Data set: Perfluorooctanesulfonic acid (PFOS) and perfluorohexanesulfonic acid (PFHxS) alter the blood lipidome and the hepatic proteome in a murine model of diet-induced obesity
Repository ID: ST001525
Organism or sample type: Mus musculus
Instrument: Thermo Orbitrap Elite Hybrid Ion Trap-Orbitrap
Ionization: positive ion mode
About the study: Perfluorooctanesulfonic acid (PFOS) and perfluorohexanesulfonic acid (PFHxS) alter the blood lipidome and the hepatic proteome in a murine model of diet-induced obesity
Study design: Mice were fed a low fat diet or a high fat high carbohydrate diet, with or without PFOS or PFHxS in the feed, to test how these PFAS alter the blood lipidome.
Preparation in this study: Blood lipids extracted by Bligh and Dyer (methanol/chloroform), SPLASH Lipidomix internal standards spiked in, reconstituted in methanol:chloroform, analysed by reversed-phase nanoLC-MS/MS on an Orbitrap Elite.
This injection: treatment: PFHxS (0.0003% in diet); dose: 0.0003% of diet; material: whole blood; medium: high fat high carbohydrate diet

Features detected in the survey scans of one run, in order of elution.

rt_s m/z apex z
2592 355.580 1.8e3 -
2592 501.375 1.8e3 -
2592 788.614 1.8e3 -
2592 444.104 1.8e3 -
2592 757.026 1.7e3 -
2592 553.017 1.7e3 -
2592 355.439 1.6e3 -
2592 355.552 1.6e3 -
2592 478.190 1.6e3 -
2592 428.722 1.5e3 -
2592 759.570 1.5e3 -
2592 772.077 1.4e3 -
2592 429.642 1.4e3 -
2592 429.728 1.4e3 -
2592 657.453 1.3e3 -
2592 383.065 1.3e3 -
2592 463.947 1.2e3 -
2597 690.156 9.1e3 -
2597 799.181 8.3e3 -
2597 855.204 7.3e3 1
2597 354.193 5.1e3 -
2597 527.158 4.8e3 1
2597 1152.279 4.6e3 -
2597 595.135 4.2e3 -
2597 402.020 3.5e3 -
2597 603.155 3.2e3 1
2597 850.249 3.0e3 1
2597 601.308 2.9e3 -
2597 639.627 2.7e3 -
2597 429.548 2.7e3 -
2597 679.154 2.4e3 -
2597 492.034 2.3e3 -
2597 383.044 2.3e3 -
2597 370.085 2.2e3 -
2597 834.238 2.2e3 -
2597 610.985 2.1e3 -
2597 641.069 2.0e3 -
2597 428.554 2.0e3 -
2597 384.334 2.0e3 -
2597 354.630 1.9e3 -
2597 469.117 1.9e3 -
2597 429.511 1.9e3 -
2597 802.160 1.8e3 -
2597 787.603 1.6e3 2
2597 577.089 1.6e3 -
2597 693.153 1.6e3 -
2597 429.485 1.6e3 -
2597 581.083 1.3e3 -
2600 671.171 1.2e4 -
2600 655.140 7.8e3 1
2600 800.182 7.1e3 1
2600 409.115 6.5e3 -
2600 1153.278 5.6e3 -
2600 567.068 4.3e3 -
2600 419.038 3.7e3 -
2600 1227.298 3.3e3 1
2600 429.702 3.0e3 -
2600 385.177 2.8e3 -
2600 354.605 2.8e3 -
2600 728.142 2.6e3 -
2600 355.472 2.6e3 -
2600 384.042 2.5e3 -
2600 806.567 2.5e3 -
2600 1155.278 2.1e3 -
2600 354.567 2.1e3 -
2600 429.624 2.0e3 -
2600 354.737 2.0e3 -
2600 355.340 1.9e3 -
2600 354.789 1.9e3 -
2600 429.775 1.9e3 -
2600 428.648 1.9e3 -
2600 384.951 1.8e3 -
2600 493.013 1.8e3 -
2600 428.587 1.8e3 -
2600 370.355 1.7e3 -
2600 1025.216 1.7e3 -
2600 546.096 1.5e3 -
2600 1299.319 1.3e3 -
2604 354.806 3.4e3 -
2604 428.640 2.1e3 -
2604 354.731 2.0e3 -
2604 355.428 1.8e3 -
2604 485.114 1.7e3 -
2604 428.509 1.5e3 -
2604 623.076 1.1e3 -
2607 355.482 3.0e3 -
2607 429.636 2.9e3 -
2607 428.475 2.7e3 -
2607 429.609 2.5e3 -
2607 355.418 2.3e3 -
2607 428.546 2.2e3 -
2607 354.658 2.0e3 -
2607 428.538 1.9e3 -
2607 613.427 1.7e3 -
2612 463.130 4.7e3 -
2612 429.499 2.6e3 -
2612 428.515 2.2e3 -
2612 428.728 2.2e3 -
2612 429.681 2.2e3 -
2612 355.325 2.1e3 -
2612 355.379 2.1e3 -
2612 428.682 2.1e3 -
2612 453.218 2.1e3 -
2612 354.799 2.0e3 -
2612 429.445 1.9e3 -
2612 567.072 1.9e3 -
2612 430.734 1.8e3 -
2612 428.441 1.8e3 -
2612 429.732 1.8e3 -
2612 429.697 1.7e3 -
2612 355.570 1.7e3 -
2612 428.611 1.6e3 -
2612 459.135 1.2e3 -
2616 449.113 1.2e4 -
2616 427.925 5.8e3 2
2616 354.589 2.8e3 -
2616 354.662 2.3e3 -
2616 428.633 1.9e3 -
2616 370.241 1.7e3 -
2616 429.714 1.7e3 -
2616 715.087 1.4e3 -
2620 355.359 2.4e3 -
2620 354.684 2.1e3 -
2620 429.571 1.9e3 -
2620 428.597 1.5e3 -
2620 354.700 1.5e3 -
2620 537.966 1.1e3 -
2623 596.154 7.5e3 1
2623 374.102 7.1e3 -
2623 375.102 5.8e3 -
2623 414.064 5.0e3 -
2623 449.121 4.6e3 -
2623 453.140 3.9e3 -
2623 354.573 3.6e3 -
2623 355.520 3.5e3 -
2623 429.687 3.4e3 -
2623 428.738 3.4e3 -
2623 429.753 3.1e3 -
2623 355.466 3.0e3 -
2623 355.347 2.7e3 -
2623 354.720 2.7e3 -
2623 429.471 2.6e3 -
2623 753.173 2.5e3 -
2623 429.595 2.4e3 -
2623 432.265 2.4e3 -
2623 429.616 2.3e3 -
2623 507.066 2.2e3 -
2623 1043.263 2.2e3 -
2623 428.691 2.0e3 -
2623 384.987 2.0e3 -
2623 429.491 1.9e3 -
2623 397.347 1.7e3 -
2623 355.603 1.5e3 -
2623 355.806 1.5e3 -
2623 428.667 1.3e3 -
2627 355.565 2.0e3 -
2630 354.792 1.6e3 -
2634 411.097 2.7e3 -
2634 355.415 1.9e3 -
2636 355.501 2.5e3 -
2638 355.334 4.4e3 1
2638 354.195 4.2e3 -
2638 602.313 1.4e3 -
2638 695.114 1.2e3 -
2638 1098.255 1.2e3 -
2643 354.620 1.8e3 -
2643 428.492 1.6e3 -
2646 428.624 2.7e3 -
2646 603.156 2.6e3 -
2646 428.549 2.3e3 -
2646 508.083 2.2e3 -
2646 429.532 2.2e3 -
2646 429.655 1.6e3 -
2646 546.096 1.4e3 -
2650 355.430 2.0e3 -
2657 611.166 4.1e3 -
2657 397.274 4.1e3 -
2657 428.740 3.9e3 -
2657 355.522 3.8e3 -
2657 859.182 3.1e3 -
2657 354.676 3.0e3 -
2657 421.993 3.0e3 -
2657 619.096 2.7e3 -
2657 429.707 2.7e3 -
2657 355.486 2.5e3 -
2657 354.596 2.5e3 -
2657 429.740 2.4e3 -
2657 355.561 2.4e3 -
2657 593.119 2.3e3 -
2657 1192.301 2.1e3 -
2657 354.687 2.1e3 -
2657 562.144 2.0e3 -
2657 1173.253 2.0e3 -
2657 430.736 1.9e3 -
2657 1155.278 1.9e3 -
2657 428.456 1.9e3 -
2657 428.509 1.8e3 -
2657 617.117 1.8e3 -
2657 355.476 1.8e3 -
2657 354.580 1.8e3 -
